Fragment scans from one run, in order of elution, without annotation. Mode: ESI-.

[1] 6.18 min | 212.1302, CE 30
92.049   0.265 / 134.026   0.056 / 136.042   0.235 / 141.000   0.366 / 146.096   0.516 /
148.112   1.000 / 156.011   0.234

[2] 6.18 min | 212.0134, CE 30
92.049   0.327 / 136.042   0.240 / 141.000   0.348 / 146.096   0.469 / 148.112   1.000 /
156.011   0.233 / 212.014   0.067

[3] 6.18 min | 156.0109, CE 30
78.972   0.018 / 79.980   0.036 / 92.049   0.409 / 156.011   1.000

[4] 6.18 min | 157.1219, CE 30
75.007   0.087 / 93.053   0.110 / 98.938   0.183 / 113.096   0.044 / 113.925   0.612 /
157.122   1.000

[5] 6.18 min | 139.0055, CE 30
89.145   0.055 / 96.959   1.000 / 109.386   0.050 / 136.422   0.055 / 139.006   0.330

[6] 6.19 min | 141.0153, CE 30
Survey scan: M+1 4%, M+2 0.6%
76.616   0.877 / 77.776   0.937 / 84.730   0.816 / 134.605   1.000 / 138.032   0.922

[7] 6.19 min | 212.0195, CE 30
92.049   0.327 / 134.026   0.061 / 136.042   0.227 / 141.000   0.324 / 146.096   0.469 /
148.112   1.000 / 156.011   0.221

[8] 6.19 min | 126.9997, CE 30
108.738   1.000 / 108.997   0.880

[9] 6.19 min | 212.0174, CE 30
92.049   0.365 / 134.027   0.052 / 136.042   0.238 / 141.000   0.377 / 146.096   0.501 /
148.112   1.000 / 156.011   0.211 / 212.014   0.078

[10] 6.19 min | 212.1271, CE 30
92.049   0.331 / 134.026   0.055 / 136.042   0.229 / 141.000   0.332 / 146.096   0.448 /
148.112   1.000 / 156.011   0.219

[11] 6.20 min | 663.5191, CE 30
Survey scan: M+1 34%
110.799   0.608 / 111.162   0.586 / 184.838   0.679 / 232.390   0.656 / 250.353   0.765 /
281.564   0.825 / 304.194   1.000 / 310.535   0.758 / 539.956   0.647

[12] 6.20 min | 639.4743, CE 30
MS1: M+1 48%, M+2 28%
83.018   0.193 / 129.897   0.142 / 197.145   1.000 / 304.221   0.239 / 401.191   0.166

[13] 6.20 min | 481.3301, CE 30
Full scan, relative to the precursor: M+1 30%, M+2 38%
102.850   0.912 / 181.174   0.927 / 215.949   0.964 / 216.791   0.999 / 268.754   0.889 /
364.813   1.000

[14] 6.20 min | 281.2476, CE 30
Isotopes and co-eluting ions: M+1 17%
281.248   1.000

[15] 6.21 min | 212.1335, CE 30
92.049   0.355 / 134.027   0.055 / 136.042   0.270 / 141.000   0.356 / 146.096   0.523 /
148.112   1.000 / 156.011   0.235

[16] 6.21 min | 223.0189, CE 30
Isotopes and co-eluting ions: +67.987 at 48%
74.015   0.052 / 141.015   1.000 / 164.197   0.053 / 173.975   0.049 / 203.116   0.061

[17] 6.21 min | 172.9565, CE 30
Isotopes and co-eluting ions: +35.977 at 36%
76.968   0.021 / 154.946   1.000 / 172.957   0.203

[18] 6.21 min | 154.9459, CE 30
72.991   0.051 / 80.044   0.011 / 92.049   0.011 / 125.931   0.012 / 154.946   1.000

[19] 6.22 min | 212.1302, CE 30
92.049   0.341 / 134.026   0.048 / 136.042   0.258 / 141.000   0.372 / 146.096   0.526 /
148.112   1.000 / 156.011   0.218

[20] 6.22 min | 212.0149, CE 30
92.049   0.322 / 134.027   0.054 / 136.042   0.201 / 141.000   0.342 / 146.096   0.460 /
148.112   1.000 / 156.011   0.198

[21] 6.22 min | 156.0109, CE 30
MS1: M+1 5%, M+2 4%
78.972   0.010 / 79.980   0.018 / 92.049   0.466 / 156.011   1.000

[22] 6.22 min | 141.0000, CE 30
70.906   0.757 / 77.985   1.000 / 90.934   0.719 / 95.049   0.684 / 100.132   0.649 /
110.111   0.696 / 110.947   0.712 / 125.128   0.732 / 137.831   0.739 / 138.864   0.667

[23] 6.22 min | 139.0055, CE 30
91.877   0.052 / 96.959   1.000 / 136.173   0.040 / 139.005   0.227

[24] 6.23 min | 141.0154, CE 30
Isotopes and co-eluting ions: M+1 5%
102.100   1.000 / 106.268   0.865

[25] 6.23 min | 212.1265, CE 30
92.049   0.301 / 134.027   0.069 / 136.042   0.230 / 141.000   0.362 / 146.096   0.484 /
148.112   1.000 / 156.011   0.204

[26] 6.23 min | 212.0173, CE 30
92.049   0.292 / 134.026   0.067 / 136.042   0.230 / 141.000   0.343 / 146.096   0.501 /
148.112   1.000 / 156.011   0.201

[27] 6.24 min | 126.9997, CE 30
120.094   0.815 / 120.441   1.000 / 125.097   0.865

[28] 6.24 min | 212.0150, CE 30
92.049   0.282 / 134.027   0.057 / 136.042   0.235 / 141.000   0.319 / 146.096   0.475 /
148.112   1.000 / 156.011   0.196

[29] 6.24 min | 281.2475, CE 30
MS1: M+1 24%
281.248   1.000

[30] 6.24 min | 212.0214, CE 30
92.049   0.279 / 134.026   0.053 / 136.042   0.220 / 141.000   0.329 / 146.096   0.488 /
148.112   1.000 / 156.011   0.214

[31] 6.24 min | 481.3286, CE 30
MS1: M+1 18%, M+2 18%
121.135   0.655 / 295.203   0.669 / 362.973   0.774 / 364.449   0.755 / 391.233   1.000

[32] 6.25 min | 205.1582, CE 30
90.107   0.014 / 116.918   0.015 / 118.081   0.015 / 134.120   0.017 / 162.894   0.016 /
200.909   0.020 / 205.158   1.000

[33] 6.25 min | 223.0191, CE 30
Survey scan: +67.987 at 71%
76.639   0.054 / 83.750   0.046 / 125.504   0.055 / 141.015   1.000 / 151.379   0.053

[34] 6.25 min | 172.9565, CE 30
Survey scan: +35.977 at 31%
154.946   1.000 / 172.956   0.203

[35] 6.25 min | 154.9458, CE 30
72.991   0.028 / 75.162   0.011 / 154.946   1.000

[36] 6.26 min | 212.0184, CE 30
92.049   0.314 / 134.027   0.070 / 136.042   0.206 / 141.000   0.347 / 146.096   0.415 /
148.112   1.000 / 156.011   0.232

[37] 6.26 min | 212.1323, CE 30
92.049   0.307 / 136.042   0.223 / 141.000   0.318 / 146.096   0.494 / 148.112   1.000 /
156.011   0.211

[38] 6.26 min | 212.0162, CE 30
92.049   0.326 / 136.042   0.240 / 141.000   0.341 / 146.096   0.483 / 148.112   1.000 /
156.011   0.224

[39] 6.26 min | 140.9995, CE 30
77.956   0.738 / 89.093   0.806 / 90.040   0.810 / 97.013   0.887 / 102.992   0.746 /
103.015   0.797 / 103.030   0.868 / 108.898   1.000 / 117.117   0.817 / 118.941   0.931

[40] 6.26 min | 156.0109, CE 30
78.972   0.019 / 79.979   0.018 / 92.049   0.459 / 156.011   1.000

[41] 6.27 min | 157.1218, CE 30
75.007   0.059 / 78.008   0.026 / 93.052   0.062 / 96.974   0.035 / 98.937   0.195 /
113.925   0.832 / 157.122   1.000

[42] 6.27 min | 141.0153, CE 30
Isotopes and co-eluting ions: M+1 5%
100.477   0.913 / 120.219   1.000

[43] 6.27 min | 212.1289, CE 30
92.049   0.347 / 136.042   0.221 / 141.000   0.371 / 146.096   0.506 / 148.112   1.000 /
156.011   0.214

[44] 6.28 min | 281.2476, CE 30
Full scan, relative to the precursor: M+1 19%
281.248   1.000

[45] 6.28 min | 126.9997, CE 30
70.543   1.000 / 74.669   0.860

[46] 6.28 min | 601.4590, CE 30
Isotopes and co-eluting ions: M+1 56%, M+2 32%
78.040   0.739 / 155.083   0.667 / 304.223   1.000 / 404.267   0.725

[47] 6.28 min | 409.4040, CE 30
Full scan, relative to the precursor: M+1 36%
120.159   0.008 / 219.093   0.010 / 236.261   0.009 / 270.976   0.009 / 382.396   0.010 /
391.233   0.287 / 409.404   1.000

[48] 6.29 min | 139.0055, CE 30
93.003   0.029 / 96.959   1.000 / 101.997   0.030 / 139.005   0.303

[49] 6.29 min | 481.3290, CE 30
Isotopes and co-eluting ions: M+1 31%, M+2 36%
74.848   0.402 / 78.159   0.458 / 93.309   0.465 / 203.113   0.529 / 391.234   1.000

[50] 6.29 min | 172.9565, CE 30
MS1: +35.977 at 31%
154.946   1.000 / 172.956   0.197

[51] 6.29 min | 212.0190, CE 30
92.049   0.303 / 136.042   0.218 / 141.000   0.329 / 146.096   0.436 / 148.112   1.000 /
156.011   0.213

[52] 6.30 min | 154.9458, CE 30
72.992   0.036 / 107.962   0.010 / 154.946   1.000

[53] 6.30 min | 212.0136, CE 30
92.049   0.290 / 134.027   0.061 / 136.042   0.228 / 141.000   0.334 / 146.096   0.475 /
148.112   1.000 / 156.011   0.245

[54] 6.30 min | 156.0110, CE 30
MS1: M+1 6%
78.972   0.019 / 79.980   0.017 / 92.049   0.449 / 156.011   1.000

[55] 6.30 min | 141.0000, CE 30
84.112   0.656 / 94.034   0.739 / 97.853   1.000 / 118.072   0.711 / 122.039   0.673 /
136.851   0.739

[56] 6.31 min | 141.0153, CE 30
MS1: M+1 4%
77.941   0.801 / 102.211   0.769 / 113.164   0.928 / 141.019   1.000

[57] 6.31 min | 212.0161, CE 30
92.049   0.330 / 134.026   0.077 / 136.042   0.232 / 141.000   0.325 / 146.096   0.463 /
148.112   1.000 / 156.011   0.221

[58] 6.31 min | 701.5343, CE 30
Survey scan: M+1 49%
70.068   0.825 / 80.109   0.794 / 203.116   0.927 / 229.815   1.000 / 231.786   0.927 /
262.270   0.854 / 549.084   0.847

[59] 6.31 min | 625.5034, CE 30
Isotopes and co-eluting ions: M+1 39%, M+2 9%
80.942   1.000 / 90.963   0.960 / 107.080   0.832 / 122.029   0.814 / 399.432   0.994

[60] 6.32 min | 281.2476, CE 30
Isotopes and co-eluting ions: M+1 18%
281.248   1.000

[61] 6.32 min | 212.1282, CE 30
92.049   0.308 / 134.026   0.051 / 136.042   0.252 / 141.000   0.366 / 146.096   0.467 /
148.112   1.000 / 156.011   0.191

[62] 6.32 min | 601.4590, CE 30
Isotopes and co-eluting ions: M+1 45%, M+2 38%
227.194   0.703 / 304.193   1.000 / 304.225   0.995 / 356.351   0.889 / 533.653   0.675

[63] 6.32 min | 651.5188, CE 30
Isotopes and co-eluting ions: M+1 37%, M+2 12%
134.625   0.582 / 162.738   0.644 / 185.029   0.807 / 202.291   1.000 / 380.384   0.629 /
518.634   0.571

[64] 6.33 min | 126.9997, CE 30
76.028   1.000

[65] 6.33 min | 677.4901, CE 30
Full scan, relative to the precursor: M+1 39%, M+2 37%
101.003   0.880 / 109.031   0.907 / 212.216   1.000 / 618.175   0.968

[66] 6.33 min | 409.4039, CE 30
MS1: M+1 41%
139.142   0.011 / 152.023   0.013 / 226.831   0.013 / 304.216   0.024 / 382.033   0.013 /
391.233   0.345 / 409.404   1.000

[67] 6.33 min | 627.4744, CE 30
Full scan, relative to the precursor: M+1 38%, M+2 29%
304.220   1.000 / 338.470   0.622 / 497.346   0.669 / 497.434   0.621

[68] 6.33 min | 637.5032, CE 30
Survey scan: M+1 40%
186.187   0.425 / 203.106   0.479 / 347.420   0.451 / 367.102   0.488 / 367.808   0.448 /
505.322   1.000 / 519.106   0.438 / 623.671   0.483

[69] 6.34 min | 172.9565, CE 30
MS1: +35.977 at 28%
76.969   0.021 / 154.946   1.000 / 172.956   0.195

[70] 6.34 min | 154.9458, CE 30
72.992   0.018 / 154.946   1.000

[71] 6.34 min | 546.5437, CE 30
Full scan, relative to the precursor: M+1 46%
263.281   0.021 / 264.289   1.000 / 281.248   0.116 / 299.258   0.021

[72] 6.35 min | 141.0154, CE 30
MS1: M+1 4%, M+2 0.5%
82.211   0.989 / 98.860   0.970 / 99.922   1.000 / 102.869   0.935 / 127.735   0.962

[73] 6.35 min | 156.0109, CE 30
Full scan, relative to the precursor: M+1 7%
78.972   0.012 / 79.979   0.020 / 92.049   0.469 / 156.011   1.000

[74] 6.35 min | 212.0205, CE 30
92.049   0.299 / 134.026   0.049 / 136.042   0.200 / 141.000   0.317 / 146.096   0.459 /
148.112   1.000 / 156.011   0.207

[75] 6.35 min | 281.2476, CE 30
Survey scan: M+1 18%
281.173   0.006 / 281.248   1.000

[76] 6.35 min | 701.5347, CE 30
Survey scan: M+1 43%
75.746   0.469 / 103.263   0.537 / 107.352   0.469 / 113.645   0.453 / 125.233   0.477 /
201.275   1.000 / 215.200   0.524

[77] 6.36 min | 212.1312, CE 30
92.049   0.315 / 134.027   0.063 / 136.042   0.210 / 141.000   0.315 / 146.096   0.439 /
148.112   1.000 / 156.011   0.225

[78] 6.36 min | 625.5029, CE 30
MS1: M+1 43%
203.111   0.193 / 281.133   0.154 / 309.297   0.147 / 527.666   0.142 / 565.540   1.000

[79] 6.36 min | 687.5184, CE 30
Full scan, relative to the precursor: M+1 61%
108.860   0.687 / 149.131   0.661 / 265.169   0.771 / 422.352   0.652 / 422.425   0.771 /
556.440   1.000

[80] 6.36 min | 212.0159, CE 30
92.049   0.333 / 134.027   0.064 / 136.042   0.214 / 141.000   0.327 / 146.096   0.464 /
148.112   1.000 / 156.011   0.223

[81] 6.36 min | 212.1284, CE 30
92.049   0.268 / 134.027   0.054 / 136.042   0.237 / 141.000   0.340 / 146.096   0.469 /
148.112   1.000 / 156.011   0.199

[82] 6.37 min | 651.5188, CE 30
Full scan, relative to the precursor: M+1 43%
73.860   0.617 / 110.548   0.635 / 175.893   0.675 / 202.288   1.000 / 202.306   0.685

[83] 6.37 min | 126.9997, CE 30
82.353   1.000 / 91.794   0.846 / 98.321   0.869

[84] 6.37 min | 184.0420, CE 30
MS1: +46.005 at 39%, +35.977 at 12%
76.968   0.053 / 77.113   0.011 / 94.979   0.022 / 151.903   0.012 / 152.944   0.013 /
166.031   0.117 / 184.042   1.000

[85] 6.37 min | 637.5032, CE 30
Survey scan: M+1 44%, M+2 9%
304.189   0.208 / 304.224   0.196 / 390.219   0.151 / 477.672   0.134 / 505.320   1.000

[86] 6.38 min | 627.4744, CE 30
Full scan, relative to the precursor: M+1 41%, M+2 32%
81.459   0.453 / 89.201   0.431 / 201.270   0.487 / 263.282   1.000 / 425.168   0.529

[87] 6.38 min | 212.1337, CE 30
92.049   0.337 / 134.026   0.047 / 136.042   0.277 / 141.000   0.353 / 146.096   0.461 /
148.112   1.000 / 156.011   0.252 / 212.137   0.075

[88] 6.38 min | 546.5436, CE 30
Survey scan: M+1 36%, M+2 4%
263.282   0.026 / 264.288   1.000 / 281.247   0.118 / 299.258   0.025

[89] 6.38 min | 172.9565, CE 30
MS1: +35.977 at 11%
76.968   0.021 / 154.946   1.000 / 172.956   0.203

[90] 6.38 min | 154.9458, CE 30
71.600   0.013 / 72.991   0.024 / 82.450   0.012 / 117.714   0.014 / 154.946   1.000

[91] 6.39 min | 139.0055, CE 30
96.959   1.000 / 123.398   0.025 / 139.005   0.261

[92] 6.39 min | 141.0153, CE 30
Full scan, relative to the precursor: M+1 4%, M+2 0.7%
89.246   0.995 / 89.817   0.926 / 103.755   0.901 / 122.816   1.000

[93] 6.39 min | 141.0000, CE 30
91.930   0.883 / 100.217   1.000

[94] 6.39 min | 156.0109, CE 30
78.972   0.015 / 79.980   0.044 / 92.049   0.446 / 156.011   1.000

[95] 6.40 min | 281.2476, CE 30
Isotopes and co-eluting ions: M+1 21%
281.106   0.006 / 281.175   0.006 / 281.248   1.000 / 281.340   0.006

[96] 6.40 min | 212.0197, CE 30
92.049   0.288 / 134.026   0.053 / 136.042   0.221 / 141.000   0.300 / 146.096   0.409 /
148.112   1.000 / 156.011   0.196

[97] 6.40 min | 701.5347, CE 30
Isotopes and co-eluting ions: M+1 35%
119.994   0.666 / 150.047   0.800 / 195.165   0.827 / 203.107   1.000 / 260.113   0.809 /
407.836   0.835 / 424.379   0.768 / 529.361   0.761

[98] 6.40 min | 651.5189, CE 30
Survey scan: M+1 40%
71.552   0.636 / 80.220   0.753 / 126.851   0.652 / 178.770   0.780 / 184.455   0.847 /
201.271   0.995 / 208.287   0.837 / 526.892   1.000

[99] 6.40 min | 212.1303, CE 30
92.049   0.290 / 136.042   0.213 / 141.000   0.334 / 146.096   0.487 / 148.112   1.000 /
156.011   0.198

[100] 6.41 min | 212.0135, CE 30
92.049   0.353 / 134.027   0.072 / 136.042   0.257 / 141.000   0.364 / 146.096   0.498 /
148.112   1.000 / 156.011   0.221

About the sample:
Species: Homo sapiens
MS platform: Thermo Q Exactive Plus Orbitrap
Study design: Jejunal lumen fluid was sampled from one human subject at about 30 minute intervals over 8 hours. Metabolite profiles across time give insight into gastrointestinal function, with diet and acetaminophen intake recorded.
Method: CSH, negative mode
Time: time point 8
Material: jejunum lumen supernatant
Sample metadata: factor: Time point 8
Dataset: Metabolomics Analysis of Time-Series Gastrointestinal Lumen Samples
